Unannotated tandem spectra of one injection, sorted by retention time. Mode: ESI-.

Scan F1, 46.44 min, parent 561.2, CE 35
392.2 | 22.9
445.1 | 20.6
470.9 | 37.5
479.1 | 58.9
488.2 | 71.5
515.1 | 94.5
515.9 | 100.0
517.0 | 53.6
528.5 | 28.8
537.8 | 20.6
543.0 | 60.6
550.9 | 24.3
551.8 | 23.7
558.8 | 22.5

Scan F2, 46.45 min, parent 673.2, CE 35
488.9 | 12.1
509.7 | 11.1
512.3 | 14.5
545.5 | 7.6
555.6 | 12.6
570.9 | 8.9
600.9 | 9.2
604.7 | 9.4
610.0 | 46.1
626.8 | 71.8
628.8 | 60.4
649.4 | 24.5
654.9 | 100.0
664.4 | 12.4

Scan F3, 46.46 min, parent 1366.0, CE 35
1329.2 | 76.4
1342.8 | 100.0
1348.1 | 66.0

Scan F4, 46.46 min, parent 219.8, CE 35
175.0 | 5.7
175.9 | 2.3
201.0 | 100.0
202.0 | 29.5

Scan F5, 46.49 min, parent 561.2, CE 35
369.4 | 23.5
371.2 | 17.2
379.0 | 21.9
486.8 | 61.2
493.2 | 50.6
501.0 | 52.5
512.7 | 46.4
514.4 | 100.0
515.5 | 78.1
517.1 | 15.6
533.9 | 41.1
543.1 | 55.1
551.2 | 72.5
552.0 | 14.7

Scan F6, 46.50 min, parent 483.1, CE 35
299.1 | 32.7
379.3 | 34.1
410.6 | 36.8
415.1 | 49.2
435.9 | 40.0
436.7 | 73.9
440.8 | 90.4
444.9 | 34.2
448.2 | 40.7
454.9 | 71.5
459.1 | 85.9
465.0 | 95.3
466.0 | 33.7
474.2 | 100.0

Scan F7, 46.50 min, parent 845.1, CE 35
609.4 | 85.2
653.3 | 24.1
770.7 | 100.0
802.0 | 19.1
817.4 | 46.5
826.7 | 63.1

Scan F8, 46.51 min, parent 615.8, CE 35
427.2 | 34.5
487.4 | 14.8
508.3 | 16.8
523.2 | 22.0
541.2 | 17.5
542.3 | 41.8
548.0 | 23.5
551.1 | 69.3
554.8 | 29.6
568.9 | 23.4
570.0 | 44.1
570.7 | 15.3
586.8 | 23.4
597.1 | 100.0

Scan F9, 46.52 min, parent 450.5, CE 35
337.1 | 19.1
349.2 | 14.5
376.8 | 11.7
391.0 | 8.2
404.2 | 44.9
405.2 | 9.7
414.3 | 55.4
429.1 | 30.2
429.9 | 7.0
432.0 | 100.0
433.0 | 69.5
441.6 | 51.4
442.3 | 7.2
450.9 | 8.9

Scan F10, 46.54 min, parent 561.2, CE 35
401.2 | 28.7
449.0 | 41.5
465.3 | 63.9
471.8 | 76.0
501.9 | 25.6
515.3 | 48.3
517.2 | 82.1
534.9 | 51.6
538.4 | 27.6
540.4 | 48.8
542.7 | 100.0
543.3 | 62.5
547.6 | 20.6
552.4 | 28.4

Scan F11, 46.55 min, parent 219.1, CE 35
175.1 | 7.1
201.1 | 100.0
201.8 | 8.5
203.1 | 2.3

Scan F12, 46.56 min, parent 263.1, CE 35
151.0 | 2.9
185.0 | 6.8
200.0 | 2.9
201.2 | 11.5
219.1 | 27.3
225.0 | 2.4
227.2 | 5.8
245.1 | 100.0

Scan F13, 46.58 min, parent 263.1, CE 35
151.1 | 4.2
185.2 | 8.1
201.0 | 24.2
217.1 | 4.2
219.0 | 49.0
227.3 | 5.0
245.2 | 100.0

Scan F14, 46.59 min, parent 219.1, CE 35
175.0 | 3.0
201.1 | 100.0
202.0 | 5.6

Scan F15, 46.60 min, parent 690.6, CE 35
495.3 | 11.3
562.1 | 34.5
633.1 | 38.1
634.7 | 41.6
641.0 | 81.9
644.0 | 62.5
645.0 | 33.9
646.8 | 36.2
651.6 | 47.9
653.7 | 36.6
658.6 | 100.0
667.5 | 87.5
671.9 | 90.5
673.1 | 54.8

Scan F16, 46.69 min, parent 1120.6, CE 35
1078.0 | 100.0
1097.1 | 67.4

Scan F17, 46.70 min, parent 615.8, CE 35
462.9 | 100.0
492.3 | 39.6
527.3 | 40.1
535.1 | 51.8
550.7 | 26.5
570.0 | 60.1
571.0 | 53.0
572.0 | 51.8
579.1 | 36.5
592.7 | 68.8
597.5 | 67.4
600.3 | 57.9
606.0 | 57.1
606.8 | 32.6

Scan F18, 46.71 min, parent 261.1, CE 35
199.3 | 4.2
214.8 | 6.4
217.0 | 5.2
225.1 | 32.3
227.3 | 3.2
243.1 | 100.0

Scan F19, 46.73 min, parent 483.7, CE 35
311.2 | 17.0
329.2 | 13.8
340.0 | 20.1
387.1 | 25.9
437.2 | 100.0
438.2 | 24.5
439.5 | 12.8
444.3 | 16.1
446.4 | 31.8
447.3 | 54.5
461.9 | 24.6
465.0 | 57.2
465.8 | 66.1
475.4 | 34.7

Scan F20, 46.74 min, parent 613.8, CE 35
297.2 | 41.2
410.9 | 26.1
517.0 | 37.2
552.0 | 39.2
555.9 | 63.3
557.6 | 28.1
565.4 | 26.9
567.0 | 62.0
569.1 | 27.9
578.3 | 49.8
590.7 | 28.7
595.0 | 100.0
604.4 | 100.0
605.0 | 56.2

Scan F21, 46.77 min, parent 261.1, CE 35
199.1 | 2.5
215.0 | 5.7
217.0 | 6.3
225.1 | 43.2
227.1 | 7.5
243.2 | 100.0
245.1 | 2.0

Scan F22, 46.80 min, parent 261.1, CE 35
199.2 | 2.5
215.0 | 5.2
217.0 | 5.0
225.1 | 43.0
227.1 | 3.6
243.1 | 100.0
244.2 | 2.2

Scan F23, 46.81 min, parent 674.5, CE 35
495.7 | 22.5
501.8 | 17.5
542.2 | 25.8
588.1 | 39.5
612.8 | 28.8
614.5 | 67.5
617.5 | 23.8
624.7 | 39.5
628.0 | 36.0
630.3 | 47.3
642.4 | 54.2
656.3 | 100.0
661.5 | 26.6
665.6 | 35.7

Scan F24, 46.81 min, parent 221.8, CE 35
113.3 | 24.0
137.0 | 7.4
165.7 | 3.9
177.1 | 23.1
178.0 | 16.6
184.8 | 9.3
186.9 | 12.9
191.2 | 12.4
203.1 | 100.0
203.9 | 96.8

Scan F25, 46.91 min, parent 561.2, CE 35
347.4 | 12.8
429.0 | 13.8
448.8 | 6.7
475.4 | 8.6
478.9 | 11.3
496.7 | 7.5
499.1 | 7.8
507.8 | 23.9
515.0 | 50.4
516.0 | 43.8
538.1 | 10.6
543.0 | 100.0
545.9 | 8.8
551.8 | 37.5

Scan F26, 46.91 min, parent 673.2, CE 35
503.1 | 11.1
524.9 | 15.9
563.2 | 14.1
587.7 | 16.4
593.2 | 8.8
597.2 | 21.9
608.8 | 10.7
627.0 | 43.8
628.3 | 18.0
629.9 | 10.8
650.4 | 16.8
654.4 | 100.0
655.4 | 62.2
664.2 | 56.1

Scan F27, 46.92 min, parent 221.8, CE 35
135.0 | 3.1
149.0 | 2.8
177.7 | 22.1
193.9 | 4.8
203.1 | 100.0
204.0 | 45.9
205.2 | 11.8

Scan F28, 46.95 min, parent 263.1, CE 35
151.2 | 2.9
185.1 | 9.1
201.2 | 12.7
219.1 | 16.3
227.2 | 7.4
229.2 | 2.2
245.2 | 100.0

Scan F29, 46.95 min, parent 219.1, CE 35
175.0 | 4.3
201.1 | 100.0
201.8 | 5.6

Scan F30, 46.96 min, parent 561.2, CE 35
329.4 | 33.0
465.1 | 25.5
468.9 | 24.4
472.8 | 39.3
497.0 | 52.3
497.7 | 63.0
515.2 | 75.9
516.0 | 17.5
524.9 | 16.8
539.1 | 29.5
542.6 | 100.0
546.6 | 16.7
551.7 | 33.4
552.5 | 26.3

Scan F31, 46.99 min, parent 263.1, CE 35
151.1 | 4.1
185.2 | 2.8
201.2 | 13.4
219.0 | 21.1
227.2 | 8.4
229.1 | 3.1
235.1 | 2.4
245.2 | 100.0

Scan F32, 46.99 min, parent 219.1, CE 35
201.1 | 100.0
201.9 | 3.0

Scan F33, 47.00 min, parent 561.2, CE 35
271.0 | 7.0
332.9 | 10.6
413.2 | 9.6
451.0 | 7.3
464.8 | 7.7
465.5 | 19.1
507.9 | 16.3
515.0 | 33.3
516.1 | 17.5
523.1 | 8.2
525.6 | 13.8
542.9 | 100.0
544.1 | 8.7
552.4 | 10.4

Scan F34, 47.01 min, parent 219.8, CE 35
175.0 | 2.5
201.0 | 100.0
202.1 | 22.9

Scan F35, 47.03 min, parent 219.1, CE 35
175.0 | 4.3
201.0 | 100.0
201.9 | 3.5
203.1 | 4.6

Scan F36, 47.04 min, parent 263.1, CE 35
151.1 | 2.0
185.1 | 2.7
201.1 | 10.4
219.1 | 33.8
227.1 | 8.9
245.1 | 100.0

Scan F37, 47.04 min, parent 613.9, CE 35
528.0 | 39.7
529.7 | 19.1
539.0 | 16.3
555.4 | 49.6
563.1 | 50.9
567.4 | 100.0
568.2 | 53.7
574.1 | 38.7
577.0 | 21.9
586.3 | 33.3
591.6 | 41.3
595.4 | 87.8
596.3 | 45.0
605.9 | 15.2

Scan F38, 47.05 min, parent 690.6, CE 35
427.9 | 9.4
480.3 | 12.6
488.2 | 20.1
589.8 | 13.2
596.5 | 10.6
599.8 | 29.3
644.6 | 31.9
647.1 | 13.7
652.2 | 12.0
658.2 | 19.8
667.8 | 100.0
672.1 | 55.7
682.2 | 14.1
690.7 | 12.6

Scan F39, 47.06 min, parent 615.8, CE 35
432.2 | 19.6
527.1 | 16.5
529.9 | 32.1
563.9 | 17.9
568.0 | 61.8
569.2 | 39.9
569.9 | 18.6
574.7 | 17.3
576.8 | 38.0
587.9 | 47.3
593.8 | 100.0
597.4 | 68.7
598.3 | 18.9
606.7 | 62.1

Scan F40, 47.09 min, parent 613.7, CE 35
305.3 | 36.7
437.5 | 48.5
517.2 | 37.9
518.0 | 24.4
523.8 | 28.1
539.2 | 32.5
552.1 | 33.3
567.1 | 73.1
567.9 | 35.5
569.1 | 49.9
577.8 | 82.2
594.9 | 37.3
595.7 | 100.0
596.5 | 67.7

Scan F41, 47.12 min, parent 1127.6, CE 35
1066.9 | 70.7
1127.8 | 100.0

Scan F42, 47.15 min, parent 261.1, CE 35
125.1 | 2.2
187.2 | 6.8
214.9 | 4.5
217.0 | 8.3
225.1 | 34.8
227.0 | 7.3
243.1 | 100.0

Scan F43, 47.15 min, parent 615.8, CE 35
470.4 | 41.9
547.3 | 64.6
551.0 | 38.4
552.0 | 43.0
554.8 | 39.4
568.6 | 70.8
569.5 | 100.0
570.6 | 50.4
576.2 | 62.4
586.6 | 33.8
589.8 | 61.5
597.1 | 95.3
598.0 | 47.6
607.9 | 42.9

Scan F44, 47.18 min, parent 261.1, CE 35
124.9 | 2.5
199.2 | 8.5
215.0 | 11.4
217.0 | 9.2
224.2 | 2.1
225.1 | 26.0
227.1 | 4.8
230.7 | 2.6
243.1 | 100.0
245.2 | 2.5

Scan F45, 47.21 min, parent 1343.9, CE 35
1321.7 | 100.0
1334.3 | 78.2

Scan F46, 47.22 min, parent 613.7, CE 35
429.6 | 20.0
467.3 | 20.2
517.1 | 27.7
519.2 | 32.0
534.3 | 47.8
540.9 | 28.3
556.1 | 19.5
560.2 | 28.2
567.6 | 53.2
578.7 | 35.1
582.5 | 65.2
595.6 | 100.0
604.0 | 24.0
607.2 | 28.7

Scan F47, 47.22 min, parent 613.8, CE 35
353.3 | 9.8
363.3 | 8.3
521.3 | 18.9
523.9 | 6.1
541.3 | 6.6
544.0 | 4.9
545.8 | 4.3
567.2 | 100.0
568.1 | 7.0
571.9 | 10.0
592.3 | 12.5
595.7 | 23.8
605.0 | 19.9
613.8 | 8.3

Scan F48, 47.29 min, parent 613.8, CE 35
370.8 | 53.1
388.2 | 24.5
485.8 | 15.8
549.6 | 31.1
559.8 | 20.5
566.1 | 14.1
567.1 | 78.2
568.1 | 100.0
577.9 | 38.1
584.8 | 33.9
595.0 | 35.8
595.9 | 94.7
605.1 | 27.7
613.7 | 50.0

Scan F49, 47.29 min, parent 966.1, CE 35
599.9 | 5.4
800.9 | 78.2
805.5 | 12.8
806.1 | 100.0
919.5 | 40.7
942.3 | 43.1
947.2 | 59.8

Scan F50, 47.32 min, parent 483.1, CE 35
215.0 | 13.4
361.2 | 13.0
377.5 | 23.6
409.3 | 12.3
411.5 | 12.2
437.2 | 63.9
439.7 | 12.1
446.2 | 19.0
447.3 | 20.3
463.3 | 21.8
464.9 | 100.0
465.7 | 11.5
472.7 | 31.4
473.7 | 27.9

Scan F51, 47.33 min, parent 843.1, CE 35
395.0 | 12.7
604.8 | 11.8
712.9 | 43.2
758.3 | 34.5
791.2 | 14.0
794.6 | 83.1
798.9 | 24.0
799.9 | 30.8
802.1 | 33.3
806.5 | 13.1
808.6 | 10.0
821.4 | 29.5
826.7 | 100.0

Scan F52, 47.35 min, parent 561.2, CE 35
387.4 | 40.9
415.0 | 23.0
440.1 | 18.6
466.2 | 27.6
487.0 | 18.8
498.7 | 27.7
500.5 | 39.3
515.1 | 83.4
517.0 | 79.9
525.1 | 35.2
542.2 | 19.4
542.9 | 100.0
543.9 | 26.4
552.0 | 23.6

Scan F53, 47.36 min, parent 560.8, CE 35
262.1 | 16.9
343.3 | 40.2
471.1 | 19.2
481.1 | 16.6
493.0 | 20.4
496.9 | 16.2
505.6 | 22.3
514.0 | 60.3
515.2 | 100.0
517.8 | 27.9
537.5 | 15.9
541.3 | 25.2
542.9 | 81.7
561.0 | 25.6

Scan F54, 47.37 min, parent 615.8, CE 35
501.4 | 26.5
510.2 | 19.5
517.9 | 20.9
520.3 | 39.6
526.4 | 42.0
530.1 | 25.6
551.9 | 18.4
559.6 | 39.7
569.1 | 61.5
569.8 | 36.8
580.1 | 25.1
597.0 | 100.0
597.8 | 52.3
603.2 | 24.4

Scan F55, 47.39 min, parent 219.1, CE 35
175.0 | 2.2
201.1 | 100.0
201.8 | 2.3

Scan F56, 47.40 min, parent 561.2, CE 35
347.0 | 14.1
475.2 | 11.7
481.6 | 14.7
498.0 | 15.4
498.7 | 17.4
514.4 | 28.8
515.1 | 54.4
516.0 | 11.8
523.7 | 14.7
525.1 | 28.2
537.8 | 27.8
542.8 | 78.8
543.9 | 18.4
551.8 | 100.0

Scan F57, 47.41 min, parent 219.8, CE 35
175.1 | 2.8
201.1 | 100.0
202.0 | 22.2

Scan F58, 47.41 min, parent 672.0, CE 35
240.2 | 7.6
242.3 | 8.0
508.3 | 13.2
597.9 | 5.0
603.8 | 14.5
608.2 | 8.0
611.9 | 7.6
625.8 | 100.0
628.2 | 45.1
634.7 | 14.1
648.5 | 8.6
653.9 | 32.7
662.7 | 48.0
671.7 | 12.6

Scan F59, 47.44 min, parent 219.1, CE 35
175.0 | 3.5
201.1 | 100.0
201.8 | 5.7
203.0 | 2.3

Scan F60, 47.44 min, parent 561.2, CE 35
415.1 | 20.6
474.2 | 48.8
485.3 | 52.2
513.9 | 43.7
515.1 | 75.6
516.0 | 35.4
518.2 | 33.7
524.9 | 47.1
538.4 | 33.0
543.0 | 47.3
543.8 | 63.9
551.2 | 52.1
552.3 | 100.0
560.8 | 53.0

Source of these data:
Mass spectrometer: LTQ-FT (Thermo Fisher Scientific)
This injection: a blank or control run
Data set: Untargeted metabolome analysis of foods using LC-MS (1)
